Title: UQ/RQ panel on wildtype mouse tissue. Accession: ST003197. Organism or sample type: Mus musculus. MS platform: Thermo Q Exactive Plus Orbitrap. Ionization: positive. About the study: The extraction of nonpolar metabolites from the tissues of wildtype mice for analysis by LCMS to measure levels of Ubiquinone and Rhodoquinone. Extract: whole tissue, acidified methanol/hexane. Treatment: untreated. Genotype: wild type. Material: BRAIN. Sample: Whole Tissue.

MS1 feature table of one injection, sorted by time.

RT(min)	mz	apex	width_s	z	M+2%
11.23	884.545	2.4e4	1	-	-
11.23	692.517	1.5e4	4	-	-
11.24	843.590	3.1e4	10	-	-
11.24	818.493	2.9e4	3	-	-
11.24	784.584	2.8e4	2	-	-
11.24	878.579	1.8e4	3	-	-
11.24	808.589	1.9e4	3	-	-
11.24	862.433	1.7e4	4	-	-
11.25	805.443	5.0e4	2	-	-
11.25	841.582	3.2e4	1	-	-
11.25	911.560	2.5e4	10	-	-
11.25	900.576	2.5e4	1	-	-
11.25	750.181	1.8e4	2	-	-
11.25	730.595	4.5e4	25	-	-
11.25	818.506	2.4e4	1	-	-
11.25	795.527	1.6e4	1	-	-
11.25	835.625	1.5e4	2	-	-
11.25	847.453	1.5e4	8	-	-
11.26	805.466	4.4e4	8	-	-
11.26	820.619	4.2e4	2	-	-
11.26	886.568	3.0e4	10	-	-
11.26	801.687	3.2e4	12	-	-
11.26	822.455	2.3e4	3	-	-
11.26	908.532	1.9e4	4	-	-
11.26	838.417	1.6e4	1	-	-
11.26	900.552	2.5e4	1	-	-
11.26	868.587	1.8e4	8	-	-
11.27	800.550	4.1e4	12	-	-
11.27	806.591	3.9e4	1	-	-
11.27	841.582	3.0e4	2	-	-
11.27	826.476	2.3e4	10	-	-
11.27	829.472	2.6e4	2	-	-
11.27	634.542	2.4e4	1	-	-
11.28	865.428	2.3e4	1	-	-
11.28	841.556	3.1e4	2	-	-
11.28	877.556	2.5e4	7	-	-
11.28	954.787	1.5e4	6	-	-
11.29	807.593	1.9e4	2	-	-
11.29	845.458	2.2e4	4	-	-
11.29	799.538	2.0e4	14	-	-
